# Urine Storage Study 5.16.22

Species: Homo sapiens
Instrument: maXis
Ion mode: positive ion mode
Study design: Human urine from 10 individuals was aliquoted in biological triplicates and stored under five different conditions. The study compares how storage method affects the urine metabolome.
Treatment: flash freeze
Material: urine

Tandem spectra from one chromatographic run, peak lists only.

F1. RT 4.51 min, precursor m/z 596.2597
295.1445 (100), 166.0870 (46), 296.1482 (27), 471.1765 (18), 291.1719 (17), 303.1697 (9), 472.1854 (8), 180.1002 (7), 130.0639 (6), 345.1735 (5), 356.1239 (4), 304.1735 (4), 355.2639 (3), 138.0537 (3), 323.1747 (3)

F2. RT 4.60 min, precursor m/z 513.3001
165.0910 (100), 166.0971 (18), 513.3035 (14), 303.1979 (13), 149.0230 (10), 281.2337 (9), 335.2200 (9), 337.2390 (8), 130.0874 (8), 167.0707 (8), 337.1973 (8), 299.2329 (6), 305.0003 (6), 336.2211 (6), 319.1925 (6), 123.0433 (6), 255.2103 (6), 333.2069 (6)

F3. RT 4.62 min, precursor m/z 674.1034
141.0183 (100), 305.0155 (48), 159.0304 (37), 287.0049 (33), 307.0125 (30), 113.0240 (23), 289.0020 (21), 85.0295 (16), 142.0217 (11), 288.0099 (10), 177.0376 (7), 103.0419 (7), 261.0074 (6), 306.0212 (6), 503.0552 (6), 291.0025 (5), 194.0663 (5), 321.1683 (5)

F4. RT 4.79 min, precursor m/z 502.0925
247.0081 (100), 249.0053 (71), 261.0238 (36), 212.0390 (31), 263.0210 (25), 248.0115 (17), 289.0197 (13), 141.0186 (12), 251.0027 (11), 250.0089 (11), 214.0364 (10), 307.0300 (9), 291.0160 (8), 226.0553 (7), 262.0270 (6), 309.0265 (6), 213.0424 (6), 265.0197 (4)

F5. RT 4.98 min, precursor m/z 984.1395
307.0293 (100), 309.0274 (70), 505.0422 (36), 247.0082 (35), 329.0125 (22), 249.0054 (21), 289.0194 (19), 308.0337 (17), 311.0243 (13), 310.0295 (11), 507.0432 (11), 291.0157 (9), 506.0465 (7), 261.0243 (7), 331.0101 (6), 248.0129 (5), 290.0220 (4), 251.0006 (3)

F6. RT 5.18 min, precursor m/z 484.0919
158.9765 (100), 160.9734 (67), 275.0391 (34), 129.0697 (26), 277.0357 (22), 159.9802 (9), 141.0173 (7), 276.0414 (7), 162.9712 (4), 130.0712 (3), 161.9774 (3), 91.0549 (2), 159.0280 (2), 192.0525 (2), 196.9927 (2)

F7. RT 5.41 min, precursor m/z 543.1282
275.0393 (100), 277.0371 (63), 158.9751 (30), 276.0424 (18), 160.9728 (16), 350.0709 (16), 76.0405 (12), 278.0395 (11), 129.0699 (11), 162.1102 (8), 352.0695 (7), 279.0375 (4), 162.9675 (2)

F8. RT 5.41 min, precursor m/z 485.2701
162.1132 (100), 163.1169 (11), 426.1976 (10), 329.1827 (5)

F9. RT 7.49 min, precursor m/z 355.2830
355.2827 (100), 121.0650 (14), 165.0910 (3)

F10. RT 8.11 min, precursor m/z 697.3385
659.2872 (100), 581.2424 (49), 637.3053 (42), 660.2924 (21), 582.2464 (15), 638.3105 (14), 525.1808 (11), 393.0882 (7), 337.0225 (5), 639.3154 (4), 526.1815 (3), 661.2941 (3), 583.2542 (2)

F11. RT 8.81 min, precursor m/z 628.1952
355.0706 (100), 299.0620 (57), 223.0644 (54), 356.0715 (43), 285.0103 (39), 225.0443 (30), 357.0668 (29), 359.0283 (25), 371.1033 (21), 281.0519 (14), 429.0879 (14), 286.0110 (13), 300.0592 (12), 360.0305 (11), 287.0072 (11), 167.0557 (10), 224.0641 (10), 301.0624 (10)

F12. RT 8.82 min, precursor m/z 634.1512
634.1486 (100), 358.0708 (24), 357.0689 (21), 301.0605 (20), 356.0760 (17), 111.0453 (11), 361.0186 (10), 359.0643 (10), 355.0614 (9), 329.1574 (9), 225.0457 (8)

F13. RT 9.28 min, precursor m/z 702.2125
355.0703 (100), 299.0618 (46), 223.0646 (42), 359.0287 (42), 356.0720 (33), 371.1019 (29), 285.0099 (26), 429.0894 (25), 357.0666 (22), 225.0428 (17), 297.0837 (16), 372.1013 (11), 281.0507 (11), 300.0616 (10), 360.0281 (10), 301.0605 (10), 430.0917 (10), 373.0880 (9)

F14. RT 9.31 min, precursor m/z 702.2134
355.0705 (100), 223.0652 (56), 359.0296 (52), 299.0622 (45), 356.0701 (33), 285.0074 (27), 371.0992 (27), 357.0710 (24), 360.0274 (24), 429.0895 (22), 297.0843 (17), 300.0631 (16), 167.0568 (12), 281.0493 (12), 373.0991 (11), 225.0429 (11), 361.0285 (11), 341.0185 (10)

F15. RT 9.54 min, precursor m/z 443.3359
443.3347 (100), 121.0642 (9), 111.0821 (8), 123.0793 (6), 181.0837 (5), 255.1203 (5), 123.0422 (5), 277.2184 (5), 256.1271 (5), 209.1155 (4), 179.1076 (4)

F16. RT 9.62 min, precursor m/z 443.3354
443.3335 (100), 121.0644 (10), 147.0779 (8), 277.2144 (8), 235.1335 (7), 253.1409 (5), 181.0869 (5), 237.1124 (5), 193.0864 (5), 233.1868 (5)

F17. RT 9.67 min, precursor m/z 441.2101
121.0641 (100), 181.0876 (60), 251.1278 (53), 105.0752 (50), 295.1118 (44), 133.0857 (39), 237.1120 (38)

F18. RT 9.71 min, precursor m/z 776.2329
355.0701 (100), 299.0622 (51), 359.0289 (43), 371.1016 (33), 356.0719 (30), 223.0647 (29), 285.0099 (27), 429.0881 (23), 357.0675 (18), 281.0515 (16), 372.1025 (15), 225.0427 (13), 360.0283 (12), 445.1202 (11), 373.0951 (11), 167.0557 (11), 297.0819 (10), 300.0630 (10)

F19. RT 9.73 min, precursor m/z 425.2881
425.2871 (100), 423.2404 (9), 193.0845 (8), 179.0696 (7), 221.1137 (7), 123.0424 (6), 181.0846 (6)

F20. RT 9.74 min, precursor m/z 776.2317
355.0703 (100), 299.0625 (48), 359.0267 (43), 371.1001 (39), 223.0642 (34), 356.0696 (26), 357.0697 (19), 429.0902 (18), 285.0105 (18), 281.0521 (17), 224.0639 (13), 300.0608 (13), 341.0206 (13), 373.0862 (13), 360.0308 (11), 372.1007 (11), 266.9982 (10), 431.0828 (10)

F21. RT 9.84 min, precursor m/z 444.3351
444.3406 (100), 133.0874 (22), 123.0452 (18), 179.0747 (16), 121.0649 (16), 315.1823 (15), 255.1189 (14), 137.0607 (13), 283.1231 (12), 253.1458 (12), 233.1912 (11), 277.2267 (11), 165.0945 (11)

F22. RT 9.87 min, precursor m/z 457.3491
457.3508 (100), 123.0426 (10), 267.1225 (7), 253.1424 (7), 97.1032 (5)

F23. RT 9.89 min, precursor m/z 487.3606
487.3614 (100), 123.0408 (6), 197.0800 (6), 233.1895 (6), 165.0900 (4), 209.0789 (4)

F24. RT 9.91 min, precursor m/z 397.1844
121.0646 (100), 165.0927 (96), 133.0836 (50), 209.0792 (44), 395.2420 (43), 395.2025 (41), 271.1537 (36), 123.0450 (34), 89.0616 (30)

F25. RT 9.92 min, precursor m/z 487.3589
487.3591 (100), 137.0572 (7), 133.0863 (5), 283.2654 (5)

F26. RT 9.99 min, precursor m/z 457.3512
457.3507 (100), 209.0788 (11), 123.0408 (7), 165.0526 (7), 271.1153 (6), 267.1176 (5)

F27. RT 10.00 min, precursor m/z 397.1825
165.0902 (100), 121.0637 (68), 209.0812 (33), 123.0430 (32), 251.0925 (30), 395.2016 (28), 133.0876 (27), 89.0641 (26), 397.1803 (26), 271.1524 (24), 338.3448 (23)

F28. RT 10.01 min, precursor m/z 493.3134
493.3111 (100), 490.3398 (9), 207.1350 (6), 491.2637 (6), 137.0995 (6), 109.0660 (6), 137.0593 (6), 491.3084 (6)

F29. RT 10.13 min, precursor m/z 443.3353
443.3351 (100), 277.2162 (9), 165.0943 (8), 233.1893 (7), 133.0854 (6), 121.0648 (6), 123.0423 (5), 123.0830 (4), 89.0595 (4), 183.0628 (4), 441.3141 (4), 137.0556 (4), 181.0837 (3), 124.0838 (3), 311.1440 (3), 235.1326 (3), 315.1819 (3), 137.0972 (3)

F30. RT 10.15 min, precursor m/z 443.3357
443.3339 (100), 121.0656 (10), 233.1897 (8), 165.0915 (5), 237.1106 (5), 315.1786 (4), 441.3159 (4), 277.2189 (4), 181.0837 (4), 209.1131 (4), 147.0820 (4), 179.1056 (3)

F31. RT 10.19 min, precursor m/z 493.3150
493.3115 (100), 209.0792 (6), 123.0407 (6), 491.3105 (5), 235.1367 (5), 207.1044 (5)

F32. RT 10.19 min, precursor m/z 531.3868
531.3876 (100), 529.4594 (10), 123.0438 (7), 529.3710 (7), 179.0624 (5)

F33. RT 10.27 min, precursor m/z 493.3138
493.3143 (100), 277.1439 (5), 491.3031 (5), 89.0610 (5), 237.1171 (5), 211.0945 (4)

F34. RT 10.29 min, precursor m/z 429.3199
429.3183 (100), 427.2978 (14), 123.0439 (8), 426.2941 (8), 255.1205 (6), 427.2108 (5)

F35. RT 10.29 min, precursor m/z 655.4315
655.4332 (100), 460.2966 (55), 445.2692 (24), 461.2986 (15), 446.2713 (10), 255.1300 (8), 138.0646 (6), 295.1552 (6), 321.1670 (6), 653.3904 (6), 123.0375 (6), 237.1045 (5), 352.1849 (5)

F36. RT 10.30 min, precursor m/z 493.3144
493.3144 (100), 491.2854 (10), 223.0947 (6), 97.0675 (6), 491.3401 (6)

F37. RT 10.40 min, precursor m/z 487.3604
487.3623 (100), 121.0653 (7), 485.3439 (6), 123.0818 (6), 359.2098 (5), 233.1875 (4), 255.1246 (4), 277.2202 (4)

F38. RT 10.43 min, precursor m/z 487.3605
487.3600 (100), 485.3581 (7), 277.2202 (7), 123.0822 (6), 109.1023 (5), 181.0844 (4)

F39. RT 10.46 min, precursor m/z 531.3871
531.3859 (100), 529.3547 (9), 529.4222 (6), 123.1167 (5)

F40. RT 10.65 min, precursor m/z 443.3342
443.3349 (100), 121.0665 (11), 165.0926 (10), 133.0854 (6), 277.2162 (6), 315.1803 (4), 89.0603 (4), 147.0838 (4), 255.1193 (4), 369.1857 (4), 209.1171 (3), 179.0666 (3), 295.1523 (3), 233.1934 (3), 123.0408 (3), 234.1981 (3)

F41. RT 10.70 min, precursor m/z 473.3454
473.3462 (100), 471.3359 (8), 195.1044 (6)

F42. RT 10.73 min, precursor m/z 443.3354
443.3351 (100), 121.0643 (11), 233.1899 (6), 261.1331 (5), 277.2154 (4), 165.0908 (4), 315.1762 (4), 181.0852 (3), 123.0429 (3), 183.0630 (3), 271.1521 (3), 137.0571 (3), 316.1863 (3), 133.0867 (3), 177.0835 (3)

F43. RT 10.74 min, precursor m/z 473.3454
473.3438 (100), 471.3294 (11), 173.0755 (5)

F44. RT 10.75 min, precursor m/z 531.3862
531.3870 (100), 531.3028 (5)

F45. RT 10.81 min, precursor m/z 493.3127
493.3121 (100), 491.3204 (7)

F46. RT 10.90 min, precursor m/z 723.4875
685.4348 (100), 551.3278 (75), 495.2645 (75), 607.3909 (72), 663.4545 (49), 552.3318 (32), 686.4389 (31), 608.3925 (30), 664.4587 (29), 496.2693 (26), 439.2009 (13), 553.3343 (6), 609.3924 (6), 665.4577 (5), 440.2061 (4), 687.4425 (4), 497.2724 (3), 685.3459 (3)

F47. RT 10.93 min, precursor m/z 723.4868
685.4324 (100), 495.2659 (74), 607.3901 (68), 551.3283 (67), 663.4560 (43), 608.3963 (37), 552.3310 (33), 686.4396 (32), 664.4608 (23), 496.2695 (18), 721.5001 (11), 439.1993 (11), 553.3365 (10), 609.3931 (8), 497.2667 (7), 440.2124 (5), 665.4662 (5), 237.1103 (4)

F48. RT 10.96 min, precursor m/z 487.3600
487.3613 (100), 121.0642 (4), 485.3410 (4), 133.0846 (3), 265.1031 (3)

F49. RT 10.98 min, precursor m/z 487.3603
487.3595 (100), 485.3398 (6), 279.1539 (5), 109.1009 (5), 179.1107 (4), 485.3882 (4)

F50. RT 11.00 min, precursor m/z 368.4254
368.4255 (100), 123.0416 (9), 97.0645 (4)

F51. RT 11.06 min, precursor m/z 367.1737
237.1089 (100), 223.0957 (71), 181.0807 (63)

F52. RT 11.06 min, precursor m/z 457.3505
457.3520 (100), 221.1117 (6)

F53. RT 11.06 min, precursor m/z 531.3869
531.3853 (100), 529.4121 (4), 265.1366 (3)

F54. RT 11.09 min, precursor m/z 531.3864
531.3878 (100), 123.0400 (6), 133.0876 (5), 195.0982 (5)

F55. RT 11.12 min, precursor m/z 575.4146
575.4123 (100), 573.4356 (7), 295.1486 (5)

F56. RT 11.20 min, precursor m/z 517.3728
517.3743 (100), 515.3641 (11), 151.0971 (10), 515.4455 (7), 461.2875 (6), 89.0585 (6), 133.0851 (5)

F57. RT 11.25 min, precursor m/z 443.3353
443.3335 (100), 315.1835 (9), 133.0905 (7), 121.0616 (4), 123.0427 (3)

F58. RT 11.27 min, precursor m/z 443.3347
443.3361 (100), 121.0650 (10), 123.0420 (6), 165.0918 (6), 233.1900 (5), 133.0864 (3), 181.0911 (3)

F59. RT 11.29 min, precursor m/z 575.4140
575.4122 (100), 195.1257 (6), 255.1230 (5), 123.0436 (5), 573.2933 (4)

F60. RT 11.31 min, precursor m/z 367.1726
324.3260 (100), 183.0638 (68), 237.1085 (67), 209.0789 (61), 365.1972 (55)

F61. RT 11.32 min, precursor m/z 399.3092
399.3092 (100), 121.0639 (16), 165.0919 (15), 271.1541 (13), 217.1052 (7), 123.0403 (6), 209.0812 (6), 93.0692 (5), 233.1896 (5)

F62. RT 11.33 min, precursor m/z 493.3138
493.3134 (100), 490.3421 (7), 249.1826 (7), 491.2903 (7), 491.3510 (6), 123.0384 (5)

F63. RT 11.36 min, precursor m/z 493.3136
493.3134 (100), 490.3436 (7)

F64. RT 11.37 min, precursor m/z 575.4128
575.4138 (100), 573.4021 (6)

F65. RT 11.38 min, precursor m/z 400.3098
400.3147 (100), 121.0649 (51), 165.0928 (43), 89.0603 (30), 271.1534 (28), 133.0864 (22), 109.1067 (19)

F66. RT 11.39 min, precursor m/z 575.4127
575.4168 (100), 255.1200 (6), 193.0793 (5)

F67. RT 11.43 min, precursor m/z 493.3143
493.3144 (100), 491.3214 (9), 490.3457 (5), 177.0882 (5)

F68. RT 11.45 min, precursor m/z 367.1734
183.0629 (100), 237.1147 (69), 307.1509 (60)

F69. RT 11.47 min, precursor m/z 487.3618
487.3593 (100), 233.1894 (4)

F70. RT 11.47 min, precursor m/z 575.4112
575.4120 (100), 573.4164 (12), 573.2846 (6), 137.0541 (6)

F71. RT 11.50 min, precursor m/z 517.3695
517.3732 (100), 515.3544 (14)

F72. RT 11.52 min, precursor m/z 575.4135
575.4114 (100), 573.4012 (8), 181.0793 (7)

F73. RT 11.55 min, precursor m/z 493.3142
493.3133 (100), 135.0813 (5)

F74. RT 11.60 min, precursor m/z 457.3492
457.3503 (100), 181.0849 (7), 221.1192 (5)
